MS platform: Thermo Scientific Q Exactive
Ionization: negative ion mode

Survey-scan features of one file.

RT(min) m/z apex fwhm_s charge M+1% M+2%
7.78 192.030 6.0e4 29 - - -
7.78 159.025 5.9e4 46 - - -
7.78 188.954 5.8e4 17 - - -
7.78 223.038 5.5e4 13 - - -
7.78 186.040 5.0e4 10 - - -
7.78 220.929 4.6e4 17 - - -
7.78 242.078 4.3e4 23 - - -
7.78 285.182 4.1e4 11 - - -
7.78 156.066 4.1e4 26 - - -
7.78 157.050 3.9e4 45 - - -
7.78 125.854 3.8e4 26 - - -
7.80 115.040 4.0e5 125 1 7 -
7.80 130.087 3.5e5 89 - - -
7.80 138.019 3.2e5 264 - - -
7.80 221.041 1.4e5 20 - - -
7.80 85.999 1.4e5 108 - - -
7.80 319.055 6.5e4 16 - - -
7.80 186.957 6.1e4 16 - - -
7.80 122.061 6.1e4 14 - - -
7.80 280.987 6.1e4 19 - - -
7.80 103.022 5.7e4 61 - - -
7.80 340.943 5.1e4 17 - - -
7.80 246.913 4.9e4 25 - - -
7.80 120.045 4.7e4 29 - - -
7.80 231.062 4.6e4 10 - - -
7.80 194.045 4.5e4 22 - - -
7.80 100.022 4.2e4 13 - - -
7.80 154.880 4.1e4 36 - - -
7.80 244.916 4.1e4 16 - - -
7.80 153.059 4.0e4 22 - - -
7.80 211.084 3.9e4 20 - - -
7.80 321.052 3.7e4 16 - - -
7.82 171.832 2.0e5 23 - - -
7.82 218.935 9.6e4 16 - - -
7.82 145.040 4.6e4 110 - - -
7.85 261.067 1.9e5 23 - - -
7.85 317.058 5.1e4 16 - - -
7.87 139.984 1.2e5 6 - - -
7.87 152.883 1.2e5 45 - - -
7.87 171.830 1.1e5 19 - - -
7.87 252.978 1.1e5 50 - - -
7.87 219.175 1.1e5 110 1 22 -
7.87 219.141 9.2e4 17 - - -
7.87 156.018 8.5e4 28 - - -
7.87 250.048 7.9e4 25 - - -
7.87 173.829 7.9e4 23 - - -
7.87 268.801 6.2e4 45 - - -
7.87 123.858 5.6e4 22 - - -
7.90 209.934 8.9e4 42 - - -
7.90 293.028 5.9e4 35 - - -
7.90 204.046 5.3e4 44 - - -
7.90 210.842 5.0e4 35 - - -
7.90 252.045 4.9e4 19 - - -
7.90 310.973 4.7e4 35 - - -
7.90 123.946 4.5e4 9 - - -
7.92 250.981 3.0e5 39 - - -
7.92 183.069 6.7e4 54 - - -
7.94 101.061 3.4e5 87 - - -
7.97 210.931 3.3e5 50 - - -
7.97 270.798 3.9e4 41 - - -
7.99 266.804 4.1e4 39 - - -
8.02 235.072 2.7e5 9 1 13 -
8.02 155.027 1.1e5 144 - - -
8.02 123.945 5.6e4 29 - - -
8.02 141.070 5.2e4 12 - - -
8.02 253.032 5.1e4 39 - - -
8.04 245.060 1.6e5 10 - - -
8.07 411.107 2.1e5 10 1 26 30
8.07 255.088 2.0e5 9 - - -
8.07 435.152 2.0e5 9 1 25 -
8.07 375.131 1.7e5 9 1 20 -
8.07 311.103 6.0e4 16 - - -
8.07 114.031 5.5e4 7 - - -
8.09 193.013 7.5e4 9 - - -
8.09 232.924 6.3e4 37 - - -
8.09 359.151 6.0e4 12 - - -
8.09 288.909 4.9e4 35 - - -
8.11 118.030 9.5e4 110 - - -
8.11 141.070 4.8e4 7 - - -
8.16 235.953 2.7e5 66 - - -
8.16 278.000 1.3e5 63 - - -
8.16 286.912 1.2e5 37 - - -
8.16 79.939 6.0e4 10 - - -
8.16 245.053 6.0e4 47 - - -
8.16 177.905 4.2e4 69 - - -
8.19 281.107 7.8e4 16 - - -
8.19 218.053 4.3e4 19 - - -
8.21 186.103 3.3e5 100 - - -
8.21 163.082 1.2e5 27 - - -
8.21 199.058 4.4e4 24 - - -
8.24 244.109 1.9e5 9 - - -
8.24 156.998 9.5e4 104 - - -
8.24 313.931 4.8e4 58 - - -
8.24 128.900 4.8e4 76 - - -
8.26 156.001 1.3e5 106 - - -
8.29 106.041 3.1e5 104 - - -
8.29 224.803 1.5e5 63 - - -
8.29 136.991 7.4e4 104 - - -
8.29 183.092 5.0e4 10 - - -
8.36 226.801 7.8e4 61 - - -
8.36 198.892 5.3e4 47 - - -
8.38 176.983 5.3e4 67 - - -
8.38 176.033 4.6e4 19 - - -
8.41 174.036 1.4e5 19 - - -
8.41 141.069 5.8e4 10 - - -
8.41 172.088 3.9e4 24 - - -
8.43 148.906 1.1e5 53 - - -
8.46 232.979 5.9e4 67 - - -
8.51 259.113 1.2e5 15 1 16 -
8.53 127.001 7.6e4 76 - - -
8.56 153.922 3.9e4 44 - - -
8.58 89.051 1.1e5 13 - - -
8.60 153.103 2.3e5 9 - - -
8.60 229.072 5.4e4 10 - - -
8.63 176.002 1.8e5 15 - - -
8.63 313.097 1.0e5 10 - - -
8.65 336.135 1.1e5 13 1 24 -
8.68 185.043 1.0e5 10 - - -
8.68 161.035 7.8e4 142 - - -
8.68 74.962 5.2e4 70 - - -
8.70 189.041 6.3e4 48 - - -
8.73 121.944 1.8e5 208 - - -
8.73 89.051 1.1e5 30 - - -
8.73 190.026 7.9e4 105 - - -
8.73 173.957 3.8e4 61 - - -
8.75 141.070 7.5e4 20 - - -
8.75 150.948 4.9e4 51 - - -
8.75 123.945 4.5e4 31 - - -
8.77 249.051 1.1e5 10 - - -
8.77 123.988 8.6e4 42 - - -
8.77 181.009 7.2e4 36 - - -
8.77 132.982 6.3e4 41 - - -
8.77 206.046 6.1e4 10 - - -
8.77 223.020 4.6e4 44 - - -
8.77 180.926 4.2e4 47 - - -
8.77 134.061 4.1e4 30 - - -
8.77 176.981 3.7e4 77 - - -
8.80 160.040 3.9e4 31 - - -
8.82 128.035 2.1e5 14 1 7 -
8.82 99.006 1.6e5 72 - - -
8.82 90.971 4.6e4 37 - - -
8.82 156.965 4.5e4 48 - - -
8.85 157.872 3.8e4 41 - - -
8.87 84.045 4.0e4 13 - - -
8.90 140.964 7.0e4 16 - - -
8.90 72.009 6.3e4 82 - - -
8.90 307.067 5.6e4 7 - - -
8.92 285.085 3.2e5 13 1 16 -
8.92 142.066 2.1e5 6 - - -
8.92 235.072 1.8e5 11 - - -
8.92 236.953 8.5e4 65 - - -
8.92 283.023 6.6e4 10 - - -
8.92 361.071 4.3e4 8 - - -
8.92 343.044 4.2e4 7 - - -
8.92 196.072 4.2e4 106 - - -
8.94 95.025 2.5e5 162 - - -
8.94 225.064 1.8e5 11 - - -
8.94 429.154 1.6e5 10 - - -
8.94 204.079 1.6e5 10 - - -
8.94 407.172 1.5e5 8 1 17 -
8.94 299.070 1.5e5 11 - - -
8.94 288.060 1.3e5 13 - - -
8.94 318.999 1.1e5 13 - - -
8.94 99.926 7.9e4 30 - - -
8.94 168.041 7.4e4 24 - - -
8.94 159.092 5.9e4 10 - - -
8.94 96.009 5.5e4 107 - - -
8.94 277.015 5.1e4 11 - - -
8.94 229.009 5.0e4 106 - - -
8.94 346.018 4.5e4 8 - - -
8.94 123.056 3.9e4 96 - - -
8.94 130.066 3.9e4 16 - - -
8.97 239.059 1.8e5 10 - - -
8.97 72.009 1.8e5 4 - - -
8.97 312.908 1.3e5 13 - - -
8.97 330.918 1.1e5 14 - - -
8.97 256.236 9.4e4 127 - - -
8.97 320.996 5.8e4 14 - - -
8.97 217.836 5.4e4 80 - - -
8.97 151.026 5.0e4 17 - - -
8.97 180.066 4.9e4 40 - - -
8.97 241.056 4.7e4 8 - - -
8.97 425.123 4.0e4 21 - - -
8.97 188.905 3.9e4 25 - - -
8.97 252.941 3.8e4 17 - - -
8.97 376.958 3.8e4 11 - - -
8.99 368.161 3.8e5 10 1 28 -
8.99 390.143 3.7e5 10 1 22 -
8.99 322.061 3.3e5 23 - - -
8.99 124.984 1.7e5 11 - - -
8.99 356.171 1.3e5 23 - - -
8.99 149.024 1.1e5 97 - - -
8.99 450.085 9.9e4 11 - - -
8.99 487.112 9.5e4 10 - - -
8.99 267.090 8.6e4 16 - - -
8.99 210.040 6.5e4 7 - - -
8.99 327.086 5.4e4 10 - - -
8.99 112.015 5.3e4 104 - - -
8.99 130.931 4.5e4 11 - - -
8.99 157.006 4.4e4 104 - - -
8.99 332.915 4.0e4 13 - - -
9.01 202.990 2.5e5 13 - - -
9.01 194.905 2.5e5 64 - - -
9.01 340.033 1.4e5 14 - - -
9.01 146.061 1.2e5 18 - - -
9.01 88.998 1.2e5 35 - - -
9.01 334.152 1.2e5 11 - - -
9.01 158.061 9.2e4 33 - - -
9.01 448.102 8.4e4 10 - - -
9.01 348.139 7.8e4 10 - - -
9.01 338.037 7.4e4 14 - - -
9.01 532.175 6.3e4 11 - - -
9.01 213.186 6.3e4 110 - - -
9.01 577.203 6.0e4 7 - - -
9.01 403.074 5.9e4 14 - - -
9.01 258.921 5.8e4 13 - - -
9.01 411.141 5.6e4 14 - - -
9.01 398.123 5.5e4 16 - - -
9.01 284.095 5.2e4 11 - - -
9.01 158.127 5.1e4 17 - - -
9.01 327.181 4.7e4 10 - - -
9.01 433.135 4.5e4 16 - - -
9.01 160.935 4.1e4 20 - - -
9.01 211.882 4.0e4 75 - - -
9.01 220.146 4.0e4 14 - - -
9.04 119.050 3.3e5 17 1 14 -
9.04 200.048 2.8e5 14 - - -
9.04 118.066 2.8e5 16 - - -
9.04 302.106 2.1e5 16 - - -
9.04 249.049 1.7e5 17 - - -
9.04 221.800 1.6e5 14 - - -
9.04 72.009 1.6e5 10 - - -
9.04 223.798 1.5e5 14 - - -
9.04 248.054 1.3e5 21 - - -
9.04 445.091 9.4e4 10 - - -
9.04 262.048 8.9e4 20 - - -
9.04 123.858 8.4e4 24 - - -
9.04 202.045 8.4e4 16 - - -
9.04 409.091 8.2e4 11 - - -
9.04 367.106 8.2e4 7 - - -
9.04 198.954 8.1e4 13 - - -
9.04 205.867 7.2e4 23 - - -
9.04 261.059 6.0e4 10 - - -
9.04 342.028 5.8e4 17 - - -
9.04 391.125 5.1e4 17 - - -
9.04 538.192 5.0e4 11 - - -
9.04 247.990 4.5e4 18 - - -
9.04 238.004 4.3e4 16 - - -
9.04 412.125 4.3e4 13 - - -
9.06 204.064 3.0e5 21 1 13 -
9.06 199.170 2.0e5 270 - - -
9.06 280.050 1.1e5 27 - - -
9.06 427.118 9.8e4 14 - - -
9.06 203.173 9.0e4 17 - - -
9.06 117.928 7.7e4 55 - - -
9.06 156.005 7.1e4 96 - - -
9.06 250.145 5.5e4 103 - - -
9.06 144.066 5.1e4 14 - - -
9.06 442.085 4.7e4 10 - - -
9.06 187.107 4.2e4 104 - - -
9.06 378.214 4.2e4 6 - - -
9.06 172.142 3.9e4 28 - - -
9.08 115.920 9.8e4 14 - - -
9.08 262.022 7.2e4 18 - - -
9.08 141.071 5.7e4 11 - - -
9.11 306.083 1.2e5 28 - - -
9.11 385.108 8.0e4 17 - - -
9.11 185.154 7.7e4 107 - - -
9.11 221.104 7.6e4 103 - - -
9.11 298.016 5.3e4 21 - - -
9.11 192.030 5.2e4 13 - - -
9.11 273.972 5.1e4 14 - - -
9.11 323.064 4.8e4 18 - - -
9.11 80.916 4.7e4 40 - - -
9.11 279.988 4.6e4 16 - - -
9.11 309.170 4.3e4 10 - - -
9.13 218.006 1.7e5 37 - - -
9.13 201.124 1.6e5 10 - - -
9.13 112.985 1.4e5 107 - - -
9.13 148.906 1.2e5 33 - - -
9.13 158.939 1.1e5 25 - - -
9.13 238.039 8.9e4 25 - - -
9.13 137.024 8.2e4 126 - - -
9.13 240.075 7.7e4 10 - - -
9.13 203.868 7.2e4 24 - - -
9.13 332.011 7.2e4 9 - - -
9.13 190.051 7.1e4 16 - - -
9.13 207.077 6.9e4 17 - - -
9.13 202.990 6.2e4 9 - - -
9.13 248.973 5.8e4 106 - - -
9.13 307.112 5.4e4 16 - - -
9.13 193.910 5.2e4 104 - - -
9.13 328.078 4.8e4 17 - - -
9.13 209.949 4.5e4 11 - - -
9.15 189.070 3.3e5 10 - - -
9.15 109.040 2.9e5 138 - - -
9.15 148.040 1.6e5 27 - - -
9.15 204.099 1.2e5 10 - - -
9.15 131.071 5.5e4 103 - - -
9.15 169.833 4.0e4 13 - - -
9.15 209.154 3.9e4 20 - - -
9.18 122.033 2.0e5 260 - - -
9.18 216.051 1.8e5 9 - - -
9.18 286.067 1.1e5 24 - - -
9.18 164.041 6.9e4 11 - - -
9.18 143.021 6.0e4 24 - - -
9.18 130.051 4.6e4 14 - - -
9.18 164.105 4.0e4 10 - - -
9.20 164.035 8.1e4 18 - - -
9.20 256.006 6.9e4 25 - - -
9.20 216.087 4.6e4 9 - - -
9.20 156.965 4.1e4 18 - - -
9.23 88.040 3.0e5 4 - - -
9.23 164.096 7.7e4 24 - - -
9.25 71.013 6.7e4 107 - - -
9.25 334.020 5.8e4 10 - - -
9.27 321.080 1.3e5 20 - - -
9.27 298.044 6.9e4 10 - - -
9.27 444.203 5.2e4 6 - - -
9.27 336.017 5.2e4 7 - - -
9.27 361.039 4.6e4 9 - - -
9.27 99.045 4.2e4 21 - - -
9.27 382.109 3.9e4 15 - - -
9.27 115.007 3.8e4 18 - - -
9.30 303.081 3.9e5 10 - - -
9.30 300.106 3.4e5 9 1 17 -
9.30 318.028 2.2e5 10 - - -
9.30 445.199 1.7e5 9 - - -
9.30 459.195 8.5e4 6 - - -
9.30 388.183 8.1e4 20 - - -
9.30 132.982 7.8e4 17 - - -
9.30 221.110 6.4e4 13 - - -
9.30 392.068 4.8e4 11 - - -
9.30 437.504 4.3e4 6 - - -
9.32 218.006 2.2e5 22 - - -
9.32 240.085 1.2e5 10 - - -
9.32 260.083 1.1e5 38 - - -
9.32 346.015 9.5e4 10 - - -
9.32 364.124 7.5e4 13 - - -
9.32 282.096 7.2e4 17 - - -
9.32 123.988 6.1e4 14 - - -
9.32 405.164 5.8e4 7 - - -
9.32 385.072 4.5e4 13 - - -
9.32 400.054 4.2e4 11 - - -
9.32 316.071 3.9e4 7 - - -
9.34 242.151 1.2e5 9 - - -
9.34 122.024 6.1e4 14 - - -
9.34 157.024 4.2e4 110 - - -
9.34 118.004 3.8e4 107 - - -
9.39 181.073 3.5e5 10 - - -
9.39 415.068 5.1e4 12 - - -
9.39 143.991 4.8e4 17 - - -
9.41 164.139 2.5e5 8 - - -
9.41 317.148 1.7e5 11 - - -
9.41 242.078 1.6e5 10 1 14 -
9.41 214.069 1.1e5 19 - - -
9.44 190.042 1.3e5 11 - - -
9.44 121.014 8.8e4 11 - - -
9.44 130.957 7.3e4 18 - - -
9.44 352.213 6.4e4 18 - - -
9.44 512.226 6.1e4 6 - - -
9.44 166.014 6.0e4 35 - - -
9.44 384.115 5.9e4 11 - - -
9.44 303.119 5.9e4 7 - - -
9.44 356.138 5.4e4 13 - - -
9.44 235.061 5.3e4 38 - - -
9.44 128.900 4.8e4 23 - - -
9.46 131.137 3.9e5 6 - - -
9.46 170.079 2.7e5 15 - - -
9.46 167.836 2.6e5 14 - - -
9.46 194.045 2.5e5 11 - - -
9.46 244.099 1.6e5 18 - - -
9.46 221.154 1.1e5 18 - - -
9.46 382.117 1.0e5 10 - - -
9.46 323.156 9.3e4 12 - - -
9.46 210.931 9.3e4 7 - - -
9.46 171.831 8.3e4 10 - - -
9.46 371.180 8.2e4 10 - - -
9.46 122.024 7.3e4 14 - - -
9.46 100.004 6.8e4 38 - - -
9.46 308.044 6.6e4 18 - - -
9.46 241.217 5.9e4 27 - - -
9.48 188.046 4.1e5 15 - - -
9.48 219.101 3.3e5 20 - - -
9.48 317.139 2.2e5 12 - - -
9.48 169.833 2.1e5 14 - - -
9.48 430.223 2.0e5 10 - - -
9.48 343.172 1.9e5 14 - - -
9.48 299.137 1.4e5 8 - - -
9.48 233.064 1.2e5 27 - - -
9.48 377.122 1.2e5 11 - - -
9.48 227.074 1.1e5 8 - - -
9.48 356.171 1.1e5 17 - - -
9.48 365.166 1.0e5 7 - - -
9.48 166.064 9.8e4 10 - - -
9.48 114.019 8.3e4 253 - - -
9.48 147.031 7.7e4 11 - - -
9.48 335.105 6.6e4 11 - - -
9.48 512.285 6.2e4 6 - - -
9.48 280.947 6.2e4 17 - - -
